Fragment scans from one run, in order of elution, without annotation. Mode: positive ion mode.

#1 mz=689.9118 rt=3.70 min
689.9138 100
89.0586 43
133.0850 42
177.1125 29
681.4018 27
687.4359 23
678.9216 21
679.4249 16
687.9426 14
681.9012 8
682.4093 7
144.0779 6
435.2198 6
232.1313 6
166.0896 6
188.1014 5
221.1373 5
134.0889 5
265.1685 5
687.3610 5
81.0339 4
276.1594 4
671.4111 4
686.3633 4
210.1136 4
124.0778 4
101.8822 4
682.9071 4
452.8322 3

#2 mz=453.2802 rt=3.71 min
133.0857 100
89.0587 90
177.1135 44
166.0904 33
80.0537 32
124.0802 30
199.1265 30
188.1039 29
155.0995 23
144.0776 20
210.1207 17
102.0673 16
87.0424 12
221.1396 11
243.1496 9
134.0883 8
232.1300 8
146.0913 7
437.2361 7
168.1070 6
309.1671 6
405.2130 5
147.1178 5
178.1125 5
239.1364 5
254.1428 5
435.3038 5
164.1028 5
306.1527 5
450.3497 5
190.1250 4
167.1066 4

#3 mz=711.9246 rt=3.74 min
711.9245 100
133.0851 71
89.0601 56
709.9578 49
709.4534 48
177.1137 45
700.9289 26
221.1383 21
701.9464 20
166.0863 18
703.4158 17
178.1142 14
87.0422 12
683.3982 12
144.0783 12
193.0491 12
703.9165 11
211.1227 10
117.0894 9
187.1067 9
374.2987 9
126.0902 8
458.4110 8
701.4265 8
119.0864 8
555.5856 8
651.3535 8
353.2042 8
232.1317 8
463.2591 8

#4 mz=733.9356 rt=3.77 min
733.9379 100
177.1105 32
89.0588 30
731.9575 24
133.0855 23
731.4614 22
723.4570 13
221.1436 12
725.4308 9
232.1303 9
265.1623 9
715.4213 8
144.0756 7
435.7607 7
193.0541 7
507.2754 7
730.4349 7
732.2341 7
538.8713 6
155.0680 6
287.1786 6
175.0923 6
303.1691 6
722.9504 6
732.0035 6
87.0469 6
655.3375 6
175.1135 5
303.1431 5
178.0916 5
519.9794 5
81.0677 5
199.1326 5
365.0413 5
460.8007 5
720.4265 5

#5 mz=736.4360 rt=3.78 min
133.0861 100
89.0583 73
221.1377 73
733.9453 67
734.4358 56
177.1123 55
155.1022 30
248.1565 26
265.1663 25
243.1530 25
175.0922 22
195.1192 18
222.1434 17
283.1781 17
734.9357 17
193.0475 17
403.2010 17
119.0825 16
199.1283 16
287.1767 15
553.8430 15
326.1987 14
406.2634 14
263.1494 14
221.1143 14
181.1007 13
313.1731 13
170.1075 13
409.2269 13
529.3217 13
611.3362 12
624.8114 12
633.3014 12
666.8767 12
459.2775 12
588.7845 12

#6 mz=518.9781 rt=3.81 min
133.0854 100
89.0582 80
177.1127 48
166.0904 28
124.0799 26
188.1022 23
221.1367 22
146.0929 22
102.0664 21
265.1668 19
199.1248 18
155.1007 18
210.1172 17
232.1280 17
87.0428 17
80.0534 15
144.0769 14
298.1616 7
419.2210 7
516.2468 7
283.1787 6
239.1465 6
516.3882 6
90.0611 6
117.0940 5
254.1466 5
517.2849 5
168.1059 5
353.2180 5
243.1513 5
131.0704 5
134.0890 5
251.0815 5

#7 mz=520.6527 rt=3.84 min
133.0861 100
177.1111 63
89.0588 58
155.1001 34
102.0666 31
221.1392 28
124.0803 25
146.0937 21
199.1242 20
80.0545 19
168.1056 14
87.0434 10
283.1761 10
232.1312 9
111.0708 7
131.0692 6
166.0895 5
178.1141 5
175.0978 5
164.1046 5
117.0885 4
265.1652 4
90.0614 4
309.1909 4
298.1651 4
190.1202 4
107.0721 4
235.7887 4
144.0762 3
327.2014 3
518.2877 3
219.1209 3
210.1158 3
503.3281 3
415.2469 3
397.2424 3

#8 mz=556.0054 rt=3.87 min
133.0854 100
177.1110 71
89.0586 69
221.1404 30
166.0884 28
146.0937 25
102.0649 23
155.1006 21
124.0796 21
144.0752 20
243.1528 19
168.1062 18
80.0534 16
199.1268 16
188.1013 14
210.1175 13
265.1631 12
134.0864 12
302.1739 12
232.1310 10
550.3272 9
175.0945 9
298.1644 7
279.8134 7
283.1685 7
164.1043 7
353.2245 7
267.1136 6
549.9738 6
552.6458 6
554.2165 6
209.1027 6
469.3353 6
131.0692 6
437.2406 6
87.0407 6

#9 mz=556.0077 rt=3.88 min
133.0860 100
89.0581 82
177.1128 75
221.1385 56
166.0888 32
124.0805 29
146.0941 27
188.1070 24
144.0771 21
162.1168 20
155.0976 19
232.1326 18
199.1232 18
80.0563 14
243.1509 14
265.1620 14
134.0911 13
222.1388 12
102.0666 11
212.1293 10
189.1011 10
553.3569 9
437.2368 9
117.0890 9
537.2783 9
554.3119 8
439.1852 8
87.0449 8
554.2707 8
133.0623 8
168.1068 7
256.1721 7
259.1307 7
375.2111 7
525.2756 7
233.0665 6

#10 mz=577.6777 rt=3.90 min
133.0850 100
89.0584 83
177.1125 56
221.1381 51
199.1261 42
155.0972 25
188.1048 20
146.0895 18
265.1664 16
575.2982 15
102.0686 12
164.1037 12
232.1294 11
80.0537 10
317.7097 10
243.1441 9
107.0707 9
276.1527 8
210.1211 8
570.3411 7
255.1440 7
263.1500 7
124.0809 7
484.8010 7
233.7864 7
166.0867 6
575.2524 6
174.0736 6
254.1454 6
273.1578 6
117.0896 5
251.1344 5

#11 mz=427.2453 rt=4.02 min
427.2469 100
425.2955 18
126.0909 14
301.1911 13
425.1863 12
425.2571 11
406.2459 11
387.7063 10
117.0910 10
175.1315 10
425.2289 9
424.2700 9
302.1939 8
132.1044 8
276.1832 8
304.1772 8
299.2337 8
314.9987 7
244.0933 7
392.2530 7
180.1082 7
146.0974 7
371.2761 7
409.1574 6
207.1423 6
396.1995 6
171.1034 6
215.1884 6
258.1536 6
212.0990 6
126.0727 6
235.1350 6
332.3134 6
243.2093 5
284.6937 5
304.1194 5

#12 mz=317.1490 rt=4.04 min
212.2011 100
229.1331 67
317.1526 52
257.1286 44
289.1580 32
213.2042 32
271.1441 30
299.1412 29
315.2603 15
230.1356 15
300.1446 10
107.0514 9
155.1460 9
242.1039 8
201.0998 8
258.1311 8
188.1033 7
289.1219 7
173.0801 7
255.1538 7
186.1238 7
212.1095 6
290.1573 6
173.1059 6
81.0705 6
272.1396 6
184.1201 5
201.1384 5
214.1116 5
147.1195 5
184.1001 5
186.9923 4
121.0847 4
97.0619 4
198.9313 4
315.2064 4

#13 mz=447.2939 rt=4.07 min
447.2934 100
428.3156 66
429.3183 24
430.3264 11
271.2040 7
161.1343 7
273.2218 5
128.0697 4
410.3179 3
381.2813 3
431.3204 3
156.1015 2
159.1175 2
237.0722 2
149.0194 2
272.2076 2
399.2837 2
445.3059 2
213.1676 2
193.0496 2
427.2914 2
445.2448 2
149.1354 2
430.2471 2
176.1510 1
162.1349 1
274.2223 1
107.0836 1

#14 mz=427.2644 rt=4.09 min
427.2636 100
365.1544 9
425.2253 9
425.2838 8
117.0913 8
425.1763 8
175.1286 7
89.0586 6
233.1706 5
273.2241 4
337.2379 4
163.1107 3
385.0900 3
189.1618 3
251.1863 3
424.2577 3
425.1404 3
161.1338 3
176.1336 3
226.0844 3
228.1353 3
297.1256 3
165.0920 3
287.0576 3
283.1503 3
415.1987 3
84.0786 3
407.2808 3
122.0545 3
99.0797 3
302.1988 3
397.7263 3
301.1806 3
300.9785 3
83.0451 2
118.0919 2

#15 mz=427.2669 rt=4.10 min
427.2665 100
425.1795 15
117.0892 10
425.2812 4
161.1317 3
175.1332 2
131.0870 2
305.1347 2
411.3097 2
116.0720 2
412.3146 2
233.1782 2
301.1855 2
285.1702 2
378.7239 2
357.0706 2
273.2323 2
372.2585 2
407.2800 2
95.0467 2
278.2006 2
133.0948 2
326.1630 2
337.1845 2
229.1234 1
386.1600 1
317.1969 1
370.2430 1
251.1494 1
114.0758 1
122.0292 1
199.8122 1
217.1500 1
273.1549 1
403.1458 1
131.0438 1

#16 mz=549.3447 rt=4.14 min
549.3445 100
300.1830 77
299.1750 59
301.1863 25
424.2605 16
425.2662 16
547.3199 13
547.3590 12
426.2802 9
227.1530 6
225.1379 5
546.3594 5
226.1492 4
164.0758 4
198.1140 4
422.2442 3
272.1456 3
133.0824 3
261.1141 3
122.0947 3
124.0745 3
136.1197 3
199.1346 3
371.2267 2
297.1623 2
197.1072 2
271.1406 2
283.1681 2
237.0962 2
273.1751 2
285.1582 2
302.1946 2
377.1395 2
546.3165 2
102.0644 2
212.1533 2

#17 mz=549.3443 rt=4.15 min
549.3440 100
300.1817 86
299.1755 50
301.1880 17
547.3324 11
424.2639 10
425.2672 10
225.1381 9
426.2715 7
285.1562 6
226.1502 6
546.3529 5
241.1723 5
271.1498 3
302.1870 3
227.1525 3
164.0726 2
239.1482 2
126.0925 2
217.0619 2
270.1408 2
177.1139 2
272.1531 2
198.1169 2
107.0720 2
406.1028 2
161.0948 2
180.1035 2
311.2115 2
354.1779 2
326.1631 2

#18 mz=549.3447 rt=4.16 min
549.3441 100
300.1830 87
299.1760 55
301.1869 30
425.2703 16
424.2574 12
547.3449 9
285.1583 7
426.2725 7
225.1404 5
546.3713 4
271.1426 3
241.1719 3
302.1946 3
547.2523 3
291.1090 3
227.1493 3
298.1665 2
272.1454 2
88.0409 2
239.1539 2
283.1526 2
533.1626 2
164.0693 2
255.1855 2
195.1665 2
209.1206 2
211.1195 2
247.0868 2
530.3523 2
198.1165 2

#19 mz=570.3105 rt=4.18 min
490.3535 100
430.3304 80
570.3126 61
491.3540 25
412.3226 24
510.2867 21
431.3312 18
273.2248 18
161.1346 14
472.3398 12
383.2943 12
274.2213 11
178.1194 9
567.3352 8
413.3297 8
256.2133 7
473.3457 7
163.1119 6
255.2072 6
492.3611 5
384.2940 5
215.1808 5
243.1615 4
121.0676 4
414.3303 4
436.9202 4
147.0821 4
166.0915 4
180.0305 4
294.1891 4
179.1261 4
199.1551 4
97.0689 4
126.0924 4
177.1099 4
394.3095 4

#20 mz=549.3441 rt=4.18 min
549.3422 100
300.1827 83
299.1757 51
301.1889 18
425.2694 15
424.2620 15
547.3337 10
426.2721 6
427.2774 6
302.1899 6
546.3588 5
133.0857 5
271.1442 4
225.1393 4
295.2241 4
177.1139 4
162.0593 3
211.1217 3
293.2068 3
239.1589 3
210.1162 3
273.1541 3
534.3486 3
240.1698 3
285.1595 3
286.1615 3
272.1580 3
547.2261 3
161.0854 3
185.1209 3
532.3251 2
224.1450 2
89.0585 2
371.2329 2
255.1853 2
169.1223 2

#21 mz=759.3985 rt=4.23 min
395.2341 100
270.1490 88
595.3515 72
759.3962 67
280.1341 50
303.1704 47
210.1271 43
275.1803 30
396.2342 28
467.2178 28
345.1799 28
252.1344 27
757.4163 26
271.1485 24
470.2643 23
406.2153 22
459.2283 21
346.1870 19
741.4122 19
740.4364 19
435.2150 18
471.2775 18
211.1361 18
152.0724 18
562.7606 17
208.1184 17
717.4258 16
180.1119 16
201.2524 16
342.0327 16
213.1142 16
596.3468 15
757.3792 15
133.1071 14
175.0925 14
220.1158 14

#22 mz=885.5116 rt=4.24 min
885.5173 100
635.3464 34
760.4225 26
343.1678 19
883.4974 15
761.4360 13
510.2650 11
636.3459 10
95.0452 6
634.3345 6
511.2651 6
468.2440 6
376.2014 6
377.2185 5
678.6789 5
643.3967 5
345.1771 5
159.1163 4
583.1434 4
509.2664 4
883.4271 4
344.1647 4
638.9634 4
882.5083 4
378.2214 3
418.1920 3
430.3498 3
576.9341 3
881.4861 3
573.3197 3
632.3628 3
466.2389 3
882.4199 3
486.2365 3
224.0650 3
239.1856 3

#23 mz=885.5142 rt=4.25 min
885.5132 100
760.4308 27
343.1655 26
635.3411 22
636.3486 13
883.4919 10
510.2616 9
761.4319 8
561.3073 6
759.4173 6
344.1680 5
436.2262 4
762.4366 4
773.7935 4
509.2505 3
442.2260 3
177.0940 3
611.3482 3
326.1537 3
511.2474 3
421.1232 2
469.3022 2
508.2466 2
742.4078 2
751.7225 2
395.2408 2
586.7114 2
225.1586 2
257.1590 2
401.7757 2
637.3505 2
305.1589 2
502.2855 2
438.1955 2
542.3865 2
593.1914 2

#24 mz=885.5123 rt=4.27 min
885.5121 100
635.3425 39
343.1654 25
760.4320 23
761.4300 14
344.1705 10
636.3516 9
883.4962 8
510.2592 7
517.3130 5
502.2949 5
762.4381 4
405.2439 4
511.2584 4
509.2427 4
637.3564 4
883.9022 3
615.2469 3
468.2552 3
368.2270 2
284.9651 2
583.2257 2
574.9012 2
453.2793 2
627.3718 2
179.1292 2
405.1537 2
726.3643 2
167.0954 2
221.1235 2
246.1521 2
455.3072 2
576.1100 2
635.2729 2
758.3669 2
881.4691 2

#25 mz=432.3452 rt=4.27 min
414.3370 100
415.3359 22
432.3492 17
430.3329 14
412.3219 9
235.1356 6
175.1114 6
131.0856 5
295.1656 5
415.2860 5
255.2141 5
161.1318 5
225.1672 5
398.2780 5
159.1150 4
397.2739 4
116.0721 4
162.1346 4
173.1314 4
367.6589 4
381.2777 4
112.0768 4
327.2297 4
107.0844 4
162.0943 4
185.1331 4
271.2076 4
209.1353 3
273.1979 3
121.0997 3
296.1546 3
303.2113 3
395.3058 3
265.1900 3
333.2166 3
416.2853 3

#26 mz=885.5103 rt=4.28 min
885.5114 100
343.1655 19
760.4289 14
883.5021 13
635.3412 13
510.2629 7
636.3452 5
761.4323 5
762.4381 4
511.2686 3
882.5178 3
525.2826 3
390.2147 2
344.1700 2
512.2698 2
166.0874 2
637.3644 2
509.2527 2
881.4573 2
284.1479 2
149.0594 2
457.1954 2
658.1852 2
468.2409 2
283.1385 2
453.2716 1
760.3669 1
326.1603 1
508.2437 1
633.3324 1
225.1447 1
275.1373 1
617.3328 1
884.0060 1
301.1497 1
532.3616 1

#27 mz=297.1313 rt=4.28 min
297.1329 100
295.1535 12
237.1108 11
85.0688 6
159.0751 6
161.1384 6
268.1163 5
209.1158 5
226.1244 5
261.1924 5
295.2307 5
95.0832 5
279.2457 5
139.0934 5
182.0153 4
236.1388 4
295.2051 4
145.1027 4
182.9851 4
183.0327 4
258.1243 4
219.1313 3
121.1034 3
248.0099 3
250.1106 3
281.2509 3
95.0476 3
110.0544 3
198.0871 3
254.2524 3
262.1486 3
178.0680 3
126.0885 3
182.0543 3

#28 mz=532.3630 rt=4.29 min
532.3581 100
144.1026 61
88.0391 43
530.3496 19
98.0967 15
474.3500 14
144.0793 13
317.2529 11
530.3136 10
439.3385 9
225.1634 8
165.1308 7
89.0618 7
124.0799 7
512.3763 7
213.1609 7
335.2334 6
456.3469 6
189.1276 6
154.1073 6
448.1957 6
163.0228 6
520.8167 6
75.0277 6
187.0982 6
279.2128 6
320.2423 6
206.9891 5
368.2320 5
505.2885 5
243.2066 5
245.1140 5
517.3321 5
123.1158 5
128.0696 5
231.0639 5

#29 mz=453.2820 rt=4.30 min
453.2841 100
393.2650 13
239.1399 8
451.3044 8
227.1846 7
419.2430 6
133.1055 5
415.3159 5
388.2956 5
136.0779 5
415.3431 5
181.0630 4
225.1699 4
147.9965 4
450.2850 4
267.1788 4
346.8833 4
375.2618 4
384.2251 4
407.1381 4
89.0624 4
352.1557 4
410.0272 4
95.0855 4
167.0687 4
324.7954 4
445.2664 4
451.7171 4
207.1725 3
264.1530 3
274.1307 3
416.2399 3
429.6514 3
179.0778 3
251.1784 3
335.1467 3

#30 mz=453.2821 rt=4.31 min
453.2824 100
451.2919 5
397.3049 4
393.2683 4
133.1044 4
433.1887 4
177.1136 4
356.0081 4
135.1117 3
159.1169 3
283.1862 3
415.3062 3
147.1125 3
175.1120 3
433.3043 3
351.2402 3
137.1319 3
149.0525 3
120.0642 3
183.1037 3
450.2848 3
119.0816 2
189.1010 2
378.1452 2
160.0849 2
151.1121 2
155.1066 2
393.1673 2
437.2864 2
123.1125 2
127.0779 2
451.2612 2
161.1369 2
205.1192 2
291.1879 2
375.2471 2

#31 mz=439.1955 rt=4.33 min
439.1967 100
379.1722 14
321.1588 12
319.1455 9
437.2464 8
121.1003 8
419.1119 8
265.1454 7
377.1444 7
437.1385 7
126.0914 7
229.1562 7
405.1202 7
423.2831 7
313.1610 6
143.0703 6
145.1044 6
179.0327 6
124.0771 5
279.1765 5
96.0879 5
117.0698 5
391.2079 5
405.2520 5
109.0663 5
167.8589 5
395.1597 5
155.1049 5
149.0215 5
175.1358 5
379.1409 5
437.1785 5
81.0351 5
167.0847 5
412.2241 5
97.0653 4

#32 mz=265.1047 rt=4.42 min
265.1068 100
263.2369 16
215.2310 4
234.0209 4
165.1517 4
163.0840 3
246.1022 3
252.0747 3
137.0941 2
146.0140 2
212.0234 2
232.1200 2
261.0811 2
81.0706 2
196.0176 2
97.1020 2
173.1359 2
227.2243 2
158.1389 2
245.2260 2
159.0748 2
214.2176 2
144.0812 1
219.0921 1

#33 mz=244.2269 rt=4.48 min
226.2165 100
244.2292 69
113.0571 35
184.1688 19
227.2163 19
144.0440 14
100.0736 11
156.1826 9
188.7938 9
110.9736 8
222.1094 8
104.0664 7
184.2115 6
207.1699 6
227.0399 6
182.1861 6
196.2140 5
157.1205 4
225.9108 4
187.0249 4
226.1816 4
109.1013 4
228.2237 4

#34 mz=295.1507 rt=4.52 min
295.1543 100
235.1319 17
177.1291 12
261.1529 7
233.1621 7
83.0119 6
123.0746 6
166.1201 5
95.0888 5
283.1401 5
258.1114 5
263.0794 5
159.1163 4
227.1530 4
265.8874 4
151.1142 4
188.1541 4
156.0779 4
283.0876 4
91.0520 4
143.0091 3
230.1978 3
129.0673 3
259.0846 3
93.0731 3
172.1399 3
79.0563 3
192.1376 3
266.1580 3
293.1363 3

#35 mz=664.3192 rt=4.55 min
664.3195 100
198.1156 16
539.2567 14
271.0484 12
177.1104 10
261.1319 10
454.7382 10
109.1030 9
151.0653 9
166.0889 9
139.0780 8
226.2193 8
216.1880 8
329.1447 8
395.2236 8
509.1291 8
636.1587 8
148.0625 8
404.2283 8
466.1916 8
467.1818 8
553.2411 8
163.1102 8
164.0346 8
624.3861 8
133.0954 7
287.0787 7
432.1725 7
610.0589 7
661.3314 7
173.0592 7
354.2968 7
169.1264 7
306.1227 7
319.1531 7
324.1313 7

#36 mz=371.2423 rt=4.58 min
371.2400 100
369.1976 15
253.1955 8
263.0808 7
88.0392 6
181.0573 6
147.1195 6
355.2686 6
93.0688 6
287.1546 6
349.0741 6
356.1845 6
138.0631 5
257.1870 5
313.1211 5
159.1221 5
133.1073 5
216.1682 5
341.1556 5
310.1535 5
348.7140 5
111.1147 5
146.1067 5
205.0724 5
185.9370 4
229.9158 4
154.0669 4
195.1087 4
252.9279 4
354.2228 4
268.1198 4
286.6916 4
355.2209 4
186.0932 4
189.1595 4
225.1273 4

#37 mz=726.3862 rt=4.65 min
726.3880 100
344.1737 19
363.2534 16
601.3068 16
309.1255 11
541.2883 10
345.2455 10
343.1636 9
666.3585 9
416.1979 9
542.2836 9
299.2399 8
690.3658 8
468.2520 7
583.2873 7
602.3004 7
364.2527 6
342.1577 6
667.3662 5
398.1885 5
266.1440 5
402.1870 5
584.2924 5
417.2055 5
724.3827 4
360.1836 4
724.4351 4
708.3795 4
709.3494 4
599.2830 4
257.2320 4
327.2361 4
437.2193 4
469.2549 4
458.2057 3
587.3202 3

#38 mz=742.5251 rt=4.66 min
383.2196 100
363.2527 98
385.2341 65
401.2297 64
361.2374 40
379.2961 31
345.2415 27
364.2578 25
384.2238 24
343.2281 23
362.2420 20
299.2345 19
297.2212 13
315.2323 12
402.2296 10
380.2945 8
327.2365 8
298.2219 7
386.2365 7
346.2441 6
255.2124 6
365.2626 6
281.2285 5
300.2402 5
361.2907 5
383.1682 5
317.2403 5
381.1826 5
187.1499 4
344.2393 4
328.2294 4
378.2614 4
269.1942 3
225.1652 3
325.2147 3
316.2396 3

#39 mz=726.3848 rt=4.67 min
363.2518 100
726.3877 71
299.2351 50
345.2409 40
364.2574 28
361.2401 28
298.2220 27
362.2379 23
297.2206 22
344.2233 17
601.3117 17
365.2802 17
343.2334 16
344.1732 15
327.2363 14
317.2445 13
370.2027 13
541.2760 12
281.2261 12
709.3614 12
367.2510 12
282.2240 11
300.2387 11
346.2436 11
708.3789 10
315.2304 9
316.2404 8
309.1198 8
458.1895 8
602.3041 8
600.2828 8
416.2002 7
343.1635 7
584.3010 7
171.1138 7
256.2162 7

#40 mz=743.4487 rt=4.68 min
383.2187 100
401.2304 54
385.2335 29
384.2227 22
743.4496 18
363.2511 14
402.2340 14
361.2383 10
345.2422 8
344.2305 7
343.2255 6
362.2419 6
379.2959 4
315.2332 4
386.2442 4
364.2532 4
298.2273 3
281.2307 3
560.8270 3
316.2388 2
317.2454 2

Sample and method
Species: Homo sapiens
Acquired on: maXis impact HD
Extract: 90% ethanol-water
Method: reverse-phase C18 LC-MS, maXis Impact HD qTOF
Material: stool (fecal swab)
Data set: American Gut Phase 1 - Metabolomics
Tags: human, stool, fecal, metabolome
